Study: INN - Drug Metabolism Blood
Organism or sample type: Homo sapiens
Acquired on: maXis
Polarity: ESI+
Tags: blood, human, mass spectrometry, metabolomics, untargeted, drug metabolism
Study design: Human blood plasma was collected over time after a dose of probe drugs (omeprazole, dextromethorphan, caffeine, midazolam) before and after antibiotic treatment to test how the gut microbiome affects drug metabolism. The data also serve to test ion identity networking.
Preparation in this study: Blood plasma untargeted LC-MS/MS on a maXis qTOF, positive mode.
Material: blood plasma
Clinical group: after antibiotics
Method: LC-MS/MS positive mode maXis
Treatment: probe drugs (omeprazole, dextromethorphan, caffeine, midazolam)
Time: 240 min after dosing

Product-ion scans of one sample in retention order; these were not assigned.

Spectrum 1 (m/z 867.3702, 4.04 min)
80.948	56
90.975	42
201.128	48
259.214	70
354.197	46
437.206	61
453.103	53
453.166	999
454.168	277
455.160	282
632.585	46
705.036	50
786.445	48
806.226	46

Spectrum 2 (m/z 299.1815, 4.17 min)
88.075	110
135.857	50
148.057	66
231.092	64
253.179	62
257.249	46
282.202	66
282.278	126
299.179	999

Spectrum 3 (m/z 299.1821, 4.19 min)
124.121	22
181.127	21
186.130	19
195.093	25
199.919	20
205.972	36
227.104	24
236.925	16
253.178	108
254.175	48
259.097	33
294.094	26
299.181	999

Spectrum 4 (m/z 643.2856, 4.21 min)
231.981	102
258.954	105
283.019	281
310.211	81
357.062	102
374.205	102
463.220	150
464.205	81
464.234	132
467.110	102
470.863	102
527.424	99
576.866	114
643.285	999

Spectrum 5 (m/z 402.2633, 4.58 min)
159.100	199
185.117	104
256.930	121
258.825	121
274.843	104
283.263	346
333.249	121
334.872	127
353.272	134
356.252	160
356.988	137
376.997	131
378.006	170
402.261	999

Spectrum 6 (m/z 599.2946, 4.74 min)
227.029	96
247.230	96
298.262	105
299.129	156
300.143	93
303.129	111
313.155	999
314.155	108
341.304	120
351.247	108
524.274	90
554.730	99
583.250	135
584.239	108

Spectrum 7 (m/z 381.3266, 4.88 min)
116.970	76
147.112	108
155.084	79
171.113	85
266.996	94
315.184	88
317.291	82
321.232	91
344.227	76
345.244	67
351.182	70
359.336	88
379.285	91
381.330	999

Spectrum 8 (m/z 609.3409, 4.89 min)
281.245	104
317.200	83
443.277	74
475.719	71
484.839	88
489.144	74
526.180	71
540.903	83
549.278	85
551.324	142
567.800	123
584.276	116
593.559	93
609.338	999

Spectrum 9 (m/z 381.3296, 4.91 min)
80.948	156
116.074	78
127.031	97
221.150	78
312.857	106
321.240	78
343.224	84
356.214	59
361.232	112
364.323	97
381.328	999

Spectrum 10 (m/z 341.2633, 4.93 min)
95.086	45
119.960	65
140.972	56
228.953	65
265.922	93
280.192	95
293.150	70
310.312	121
341.267	999

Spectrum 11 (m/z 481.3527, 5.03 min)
93.064	85
179.130	91
189.938	85
225.111	137
238.955	83
261.142	91
281.243	83
307.252	77
339.235	154
407.213	91
417.343	80
465.364	100
479.329	74
481.347	999

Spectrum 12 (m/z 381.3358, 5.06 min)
95.083	37
137.133	127
139.110	78
167.033	58
191.113	60
251.006	44
252.132	53
263.995	74
292.874	53
364.314	69
365.304	67
370.740	53
378.658	58
381.330	999

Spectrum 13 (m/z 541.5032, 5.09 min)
163.109	78
289.204	86
305.181	69
314.180	104
339.158	75
344.157	83
457.390	72
524.517	75
532.140	66
538.318	92
538.511	119
539.271	78
539.343	89
541.498	999

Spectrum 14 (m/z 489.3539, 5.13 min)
140.972	52
209.088	89
218.188	62
231.131	52
256.181	74
281.253	114
340.270	62
370.722	52
385.175	70
415.348	72
428.846	54
454.255	66
487.342	354
489.351	999

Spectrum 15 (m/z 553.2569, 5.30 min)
116.916	149
262.026	105
351.164	132
378.776	84
390.740	84
437.200	91
438.114	125
445.302	84
501.356	108
515.265	88
550.559	108
550.622	999
551.635	108
553.257	867

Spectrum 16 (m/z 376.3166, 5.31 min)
289.014	87
315.226	70
331.232	175
332.913	47
374.254	143
376.314	999

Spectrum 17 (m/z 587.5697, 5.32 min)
118.993	552
123.043	507
162.903	611
186.978	462
192.883	477
299.141	597
301.142	477
310.236	671
315.973	418
441.321	388
480.032	448
543.326	432
584.964	418
585.410	999

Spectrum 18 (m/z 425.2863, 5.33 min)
80.948	86
138.904	51
172.932	47
205.122	71
241.085	93
270.979	77
369.240	69
388.323	64
397.227	58
405.334	97
408.341	55
408.396	66
413.256	49
425.287	999

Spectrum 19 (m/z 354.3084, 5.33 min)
77.004	131
95.015	99
111.061	142
113.076	323
121.071	101
129.077	151
136.040	101
147.091	110
216.923	95
296.276	97
313.294	297
314.295	116
331.302	999
332.307	164

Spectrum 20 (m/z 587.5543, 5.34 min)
141.952	40
185.088	41
230.883	40
255.269	58
262.870	42
293.871	46
389.259	41
399.769	49
461.098	45
471.351	44
500.254	47
502.767	40
531.273	49
587.549	999

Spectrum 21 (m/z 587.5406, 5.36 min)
138.908	40
179.843	45
287.138	34
299.141	88
337.240	35
467.306	42
486.062	39
504.963	37
551.250	34
552.346	34
566.905	39
585.354	70
586.035	54
587.549	999

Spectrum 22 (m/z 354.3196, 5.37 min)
89.041	109
95.016	224
117.070	265
131.086	203
147.085	127
148.081	127
295.281	184
313.285	393
314.294	150
331.302	999
332.279	115
332.311	136
349.322	105
354.318	641

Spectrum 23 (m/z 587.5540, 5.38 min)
163.081	51
299.144	145
365.117	55
413.122	52
420.747	51
430.343	54
431.291	49
475.733	84
490.012	81
585.256	84
585.359	49
585.402	51
585.466	51
587.549	999

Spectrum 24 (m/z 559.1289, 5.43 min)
237.841	25
283.189	26
286.012	31
301.053	23
301.212	307
302.212	53
355.069	33
356.064	28
358.055	26
409.228	23
486.296	24
540.413	24
557.371	70
559.132	999

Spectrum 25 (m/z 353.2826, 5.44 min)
79.020	57
113.078	64
117.074	77
130.071	51
131.086	85
285.003	66
295.279	55
301.299	64
313.297	131
331.301	521
349.184	74
349.325	82
351.255	91
353.278	999

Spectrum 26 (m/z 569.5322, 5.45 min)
123.113	19
229.079	19
282.275	44
283.282	28
313.296	26
317.236	19
340.743	18
362.235	19
551.518	54
552.515	50
565.656	19
566.572	36
567.385	33
569.532	999

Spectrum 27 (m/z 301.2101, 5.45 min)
78.881	46
85.099	36
148.035	47
185.092	46
222.226	31
253.168	29
258.245	201
284.817	31
285.291	40
299.124	38
299.308	47
301.212	999

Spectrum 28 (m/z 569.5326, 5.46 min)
80.948	44
144.975	30
283.282	38
313.289	43
328.344	28
533.312	32
551.521	64
552.524	66
566.278	28
566.576	54
567.370	29
567.425	28
567.601	35
569.534	999

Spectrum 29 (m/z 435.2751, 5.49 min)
169.032	81
184.885	127
192.974	84
193.010	358
244.949	84
305.136	999
318.241	87
322.130	104
325.151	107
328.171	98
395.218	92
399.333	118
433.306	84
433.356	92

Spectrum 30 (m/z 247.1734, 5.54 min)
107.966	37
124.085	999
125.090	76
125.844	41
134.961	51
179.172	46
190.118	69
195.196	69

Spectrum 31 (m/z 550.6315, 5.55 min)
151.143	109
169.097	121
191.091	116
206.981	86
237.016	81
244.898	121
291.126	89
296.336	83
362.279	94
415.224	86
519.444	86
548.051	81
548.451	116
550.626	999

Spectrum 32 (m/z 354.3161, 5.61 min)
117.077	99
125.136	85
129.080	113
165.090	96
219.177	113
231.209	96
297.278	85
307.256	96
313.237	88
313.288	855
327.985	85
331.300	999
332.301	139
333.305	88

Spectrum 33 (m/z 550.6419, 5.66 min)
133.089	999
137.129	955
167.088	543
172.990	825
260.829	651
281.111	673
298.344	738
305.135	543
355.915	630
477.256	782
479.012	673
479.881	782
506.817	630
547.476	782

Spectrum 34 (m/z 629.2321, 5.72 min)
198.177	101
213.055	114
252.231	108
259.305	92
311.022	92
331.103	999
332.105	252
343.102	301
370.228	105
429.086	105
542.309	98
589.060	141
627.328	101
629.225	605

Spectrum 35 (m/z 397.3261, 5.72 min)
80.947	90
85.099	100
96.920	119
101.068	200
166.059	87
211.014	71
280.126	77
327.988	187
338.349	161
349.199	100
377.286	197
379.309	74
380.322	71
397.321	999

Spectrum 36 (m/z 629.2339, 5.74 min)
223.064	199
225.046	121
281.052	124
285.006	253
297.081	245
331.096	396
355.069	999
357.061	388
359.023	165
371.095	934
372.099	371
429.086	138
626.641	134
629.232	266

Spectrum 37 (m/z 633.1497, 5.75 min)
225.059	18
355.069	17
356.072	20
357.057	34
371.100	28
372.097	33
373.098	82
374.099	19
431.095	13
445.124	11
447.115	16
510.779	17
631.487	11
633.152	999

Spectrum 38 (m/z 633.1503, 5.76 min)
298.079	34
331.099	36
332.108	40
344.104	25
355.067	33
356.065	24
357.070	30
371.102	50
372.097	28
373.096	71
431.088	23
630.259	25
631.465	23
633.151	999

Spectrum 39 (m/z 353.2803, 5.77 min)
101.045	57
113.079	65
125.129	75
147.085	81
169.158	51
202.063	53
275.238	75
313.290	89
316.303	71
331.307	77
336.298	65
339.060	55
351.253	63
353.276	999

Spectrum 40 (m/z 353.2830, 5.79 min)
95.015	519
121.067	350
129.126	363
142.108	441
145.096	376
230.138	571
249.258	480
267.155	311
278.975	376
313.294	999
331.303	467
332.306	480
347.650	506
351.243	415

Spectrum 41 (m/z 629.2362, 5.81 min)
203.936	22
225.180	23
230.141	21
309.122	43
331.102	999
332.104	198
333.106	76
343.100	484
344.103	24
352.099	23
354.786	22
371.100	33
627.233	23
629.236	477

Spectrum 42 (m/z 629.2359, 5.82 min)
109.090	48
325.167	50
331.100	999
332.109	242
343.099	298
344.110	105
347.079	55
355.076	54
371.099	105
479.917	48
516.185	48
572.071	61
586.988	53
629.235	739

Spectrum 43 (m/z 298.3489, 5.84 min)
80.950	119
165.168	138
167.900	133
184.113	171
197.110	171
199.057	114
211.089	233
226.108	133
229.126	152
240.133	147
241.127	162
253.124	143
253.186	214
298.346	999

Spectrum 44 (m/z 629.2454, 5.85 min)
172.993	57
205.930	57
211.084	71
295.016	57
300.784	59
331.103	999
331.285	85
332.101	194
343.103	309
344.103	66
349.112	62
463.367	53
517.043	67
627.225	66

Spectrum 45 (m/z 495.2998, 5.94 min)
80.947	94
82.948	113
132.985	74
166.985	68
222.902	76
230.916	72
327.834	72
353.199	76
382.343	66
461.397	127
472.816	66
476.329	70
493.222	113
495.299	999

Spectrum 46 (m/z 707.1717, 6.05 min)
184.890	29
209.028	32
224.062	28
225.061	28
229.737	28
355.065	27
372.102	37
401.719	28
405.228	31
611.399	32
703.481	28
704.513	29
705.515	29
707.169	999

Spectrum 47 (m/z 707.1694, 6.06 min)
223.061	20
225.053	12
267.999	13
286.999	12
356.070	23
357.066	38
371.094	11
372.097	32
373.096	37
374.099	12
431.082	23
445.123	13
447.119	36
707.170	999

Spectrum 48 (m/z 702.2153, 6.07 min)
223.062	254
281.048	264
299.064	275
342.018	173
355.065	999
356.066	214
357.071	264
359.025	339
371.101	913
372.108	260
373.100	174
429.092	305
430.086	178
445.115	309

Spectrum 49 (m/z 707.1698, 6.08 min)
299.074	12
300.056	13
301.059	11
343.014	17
355.070	28
357.063	38
358.064	13
371.100	17
372.105	22
373.089	28
431.086	13
448.116	16
704.464	10
707.171	999

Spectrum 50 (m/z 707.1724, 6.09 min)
97.063	35
167.108	40
190.904	38
223.052	51
299.086	37
321.307	37
357.076	54
372.743	36
373.104	71
376.721	38
430.102	42
585.743	37
657.473	38
707.170	999

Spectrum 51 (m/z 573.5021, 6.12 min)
169.004	104
183.004	104
258.018	95
287.061	144
293.124	77
297.817	101
299.118	80
309.124	132
318.975	104
404.981	83
486.157	129
554.688	126
571.346	83
573.495	999

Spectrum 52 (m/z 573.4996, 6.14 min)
83.026	821
191.069	624
306.818	678
324.729	695
342.770	999
403.730	606
457.723	660
462.104	589
509.289	624
512.747	571
513.248	606
549.648	606
552.394	856
570.463	606

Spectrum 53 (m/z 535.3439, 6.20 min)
80.948	27
165.081	23
196.865	45
219.002	28
281.252	26
281.296	366
282.277	999
283.279	170
284.326	29
299.304	630
300.304	53
363.779	23
492.865	29
499.377	39

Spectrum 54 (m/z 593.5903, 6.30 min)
196.871	94
200.841	78
245.936	92
284.814	139
310.308	999
311.313	259
327.335	484
329.280	105
353.262	81
355.374	110
429.826	94
458.340	86
535.299	97
593.593	259

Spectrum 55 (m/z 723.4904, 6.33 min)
369.299	37
447.127	39
495.268	110
498.271	43
551.324	48
552.335	73
607.394	147
608.412	38
663.461	212
664.467	97
685.437	999
686.435	419
687.421	67
721.492	40

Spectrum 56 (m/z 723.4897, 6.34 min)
439.201	72
440.221	34
495.260	82
496.270	39
551.321	89
607.385	92
608.399	33
611.397	28
663.452	189
664.454	148
685.435	999
686.437	296
686.688	30
687.450	31

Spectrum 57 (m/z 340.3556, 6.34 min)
80.948	53
113.097	64
116.107	58
135.118	75
199.210	66
245.231	58
251.176	62
252.023	87
255.154	60
256.952	86
325.152	95
338.280	64
338.343	246
340.352	999

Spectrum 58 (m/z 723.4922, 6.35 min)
439.202	31
495.264	123
496.269	25
551.322	108
552.329	36
607.394	166
608.391	53
663.455	259
664.460	57
665.465	37
685.435	999
686.380	29
686.441	334
687.445	60

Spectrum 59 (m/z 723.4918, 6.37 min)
383.138	45
439.206	32
495.265	102
551.330	77
552.330	42
607.393	113
608.411	30
663.458	192
664.463	169
665.464	60
685.300	20
685.438	999
686.436	306
687.441	66

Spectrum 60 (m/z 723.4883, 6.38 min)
383.134	33
439.206	41
495.266	60
496.278	30
551.328	77
552.334	39
607.397	108
608.398	55
663.453	370
664.462	114
665.459	28
685.436	999
686.443	257
687.441	50

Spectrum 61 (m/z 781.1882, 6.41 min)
124.088	39
167.053	31
297.085	45
299.059	54
355.072	38
356.060	47
360.027	27
371.101	57
372.096	96
373.085	31
429.081	43
430.087	47
431.088	27
781.188	999

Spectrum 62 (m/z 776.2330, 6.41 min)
114.065	142
207.027	158
281.055	140
297.081	259
299.061	170
343.013	127
355.066	999
356.070	382
359.020	138
371.096	366
372.109	174
429.084	194
445.120	229
446.125	350

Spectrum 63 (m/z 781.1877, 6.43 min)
268.993	40
287.014	27
297.083	33
299.061	29
300.061	26
355.074	64
356.071	38
371.099	44
372.100	42
373.101	69
431.087	31
445.121	30
446.116	26
781.188	999

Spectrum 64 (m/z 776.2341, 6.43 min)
223.062	481
281.049	210
285.006	183
299.062	265
341.018	198
355.070	999
356.070	287
357.065	201
371.098	737
372.107	333
373.087	287
429.083	283
430.093	263
445.119	360

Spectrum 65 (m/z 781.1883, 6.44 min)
220.101	20
224.061	35
269.005	21
297.083	50
299.060	31
355.064	74
356.065	83
357.067	42
371.102	49
372.083	44
373.097	82
437.196	22
446.121	31
781.189	999

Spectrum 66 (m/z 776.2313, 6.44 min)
225.037	245
281.050	288
298.086	188
299.058	450
301.056	271
355.068	999
356.067	625
357.064	188
359.029	171
371.100	809
373.097	233
429.087	602
445.111	435
504.131	281

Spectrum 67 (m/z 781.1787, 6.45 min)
115.085	47
116.107	52
282.049	57
283.046	47
299.061	121
301.058	58
355.069	59
371.106	110
372.105	51
401.262	47
430.089	59
663.445	56
778.547	57
781.190	999

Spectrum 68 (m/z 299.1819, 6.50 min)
84.087	79
90.978	91
184.888	63
196.986	82
225.873	57
253.176	113
255.137	63
282.111	107
293.985	57
299.180	999

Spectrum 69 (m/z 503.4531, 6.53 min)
82.945	999
101.056	500
133.976	484
156.923	863
156.996	514
206.896	500
220.859	530
269.863	545
274.884	484
331.197	530
364.113	484
386.225	560
386.976	560
501.329	560

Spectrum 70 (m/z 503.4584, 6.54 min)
80.949	123
142.900	68
167.923	58
184.888	54
221.029	56
302.986	87
332.885	107
332.920	54
340.986	89
405.748	52
462.079	66
462.978	75
501.330	58
503.456	999

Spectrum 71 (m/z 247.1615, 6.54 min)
80.946	149
124.087	999
125.089	50
129.965	32
148.086	122
163.957	53
165.108	69
166.119	60
206.140	131
237.897	35
245.098	44

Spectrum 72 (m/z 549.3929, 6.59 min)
80.949	642
107.968	589
136.051	482
162.046	714
200.859	482
271.884	696
298.346	714
323.120	642
356.827	607
417.243	660
421.747	464
465.277	464
479.211	589
547.341	999

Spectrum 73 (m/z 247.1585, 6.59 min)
83.059	65
124.086	999
125.087	119
129.940	54
148.934	42
165.110	52
187.998	73
190.108	46
235.899	42
237.895	50
247.161	270

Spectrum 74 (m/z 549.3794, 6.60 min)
134.968	207
138.902	153
207.030	191
281.846	202
294.910	207
298.340	273
313.284	207
325.125	175
477.662	158
491.025	164
526.903	213
530.352	251
547.453	284
549.387	999

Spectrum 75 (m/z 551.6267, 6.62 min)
156.980	553
198.857	702
266.851	723
338.127	744
385.804	680
401.181	659
413.390	723
419.861	616
451.337	616
501.485	616
518.501	616
529.310	616
548.456	702
549.391	999

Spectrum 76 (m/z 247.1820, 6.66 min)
80.946	38
113.965	49
124.064	109
124.086	999
125.090	80
131.943	62
148.084	89
165.113	48
190.111	34
206.146	38
213.007	38

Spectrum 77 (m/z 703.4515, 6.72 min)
80.947	105
200.853	105
274.897	142
334.828	108
342.859	118
363.213	142
374.859	138
473.205	125
477.931	138
537.268	132
564.439	115
660.986	108
664.851	149
703.459	999

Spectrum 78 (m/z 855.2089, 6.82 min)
223.069	50
258.821	46
281.040	60
305.820	42
355.071	107
362.867	41
371.106	155
372.102	42
374.099	66
429.088	54
445.396	54
591.006	42
811.970	49
855.209	999

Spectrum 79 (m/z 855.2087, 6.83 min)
297.088	58
355.066	113
356.068	96
357.072	42
358.070	51
371.104	88
372.102	95
429.089	140
445.111	48
446.129	44
447.120	47
448.119	51
853.243	52
855.208	999

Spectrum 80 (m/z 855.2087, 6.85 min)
149.039	28
200.873	31
355.069	98
356.068	63
357.076	39
359.033	31
371.104	64
372.108	63
455.722	29
502.935	31
516.814	28
629.299	29
852.270	34
855.210	999

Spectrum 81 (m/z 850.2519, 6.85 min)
223.067	279
225.041	228
281.050	360
299.054	289
341.011	385
355.068	999
357.068	390
371.060	249
371.094	695
372.102	659
373.095	446
429.086	289
445.121	299
611.170	223

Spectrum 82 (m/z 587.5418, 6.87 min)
80.947	613
82.947	706
158.972	546
162.994	466
216.918	693
232.976	493
270.969	559
299.145	799
300.139	599
422.990	493
508.957	493
555.477	599
584.131	852
585.525	999

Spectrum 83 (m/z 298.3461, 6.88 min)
80.948	175
107.967	252
113.093	229
221.026	221
238.853	145
240.029	229
242.984	183
253.172	244
282.282	313
298.347	999

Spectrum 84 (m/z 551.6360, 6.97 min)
138.905	110
196.866	90
200.917	90
205.046	116
258.827	132
276.809	93
284.910	103
286.063	93
306.212	119
403.821	139
437.209	97
438.192	103
531.006	113
551.636	999

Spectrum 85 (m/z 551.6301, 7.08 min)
184.887	88
203.910	101
239.894	88
298.342	179
314.982	78
318.894	91
387.207	88
431.151	106
435.158	78
437.190	80
446.308	75
485.324	86
534.470	106
551.633	999

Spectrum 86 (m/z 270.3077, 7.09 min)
80.949	877
82.943	707
152.040	731
173.989	999
186.218	707
210.977	731
254.253	950

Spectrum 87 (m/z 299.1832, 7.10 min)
80.947	159
91.978	104
96.919	73
184.890	164
212.130	66
216.925	131
217.999	86
259.065	71
297.238	104
299.183	999

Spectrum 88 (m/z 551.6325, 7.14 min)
80.947	129
120.939	51
216.918	196
264.868	60
288.970	58
290.919	64
297.161	62
315.908	57
328.910	58
445.532	53
468.975	57
504.937	58
550.045	67
551.630	999

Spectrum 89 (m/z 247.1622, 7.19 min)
80.947	128
124.046	50
124.086	999
125.052	66
125.087	61
148.084	45
152.031	69
165.114	27
181.021	27
181.974	74
189.113	77
199.988	47
206.139	108
247.162	98

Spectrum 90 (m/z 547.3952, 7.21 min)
80.947	266
82.944	226
192.900	167
216.920	384
296.328	172
305.099	167
305.135	999
308.000	172
323.153	231
336.839	182
411.888	212
483.419	202
507.369	212
545.410	330

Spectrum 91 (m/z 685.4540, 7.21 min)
223.056	866
225.040	582
277.930	799
281.844	649
340.775	649
343.013	649
379.011	749
430.095	716
487.745	716
556.962	666
569.407	832
627.480	999
662.784	749
683.457	932
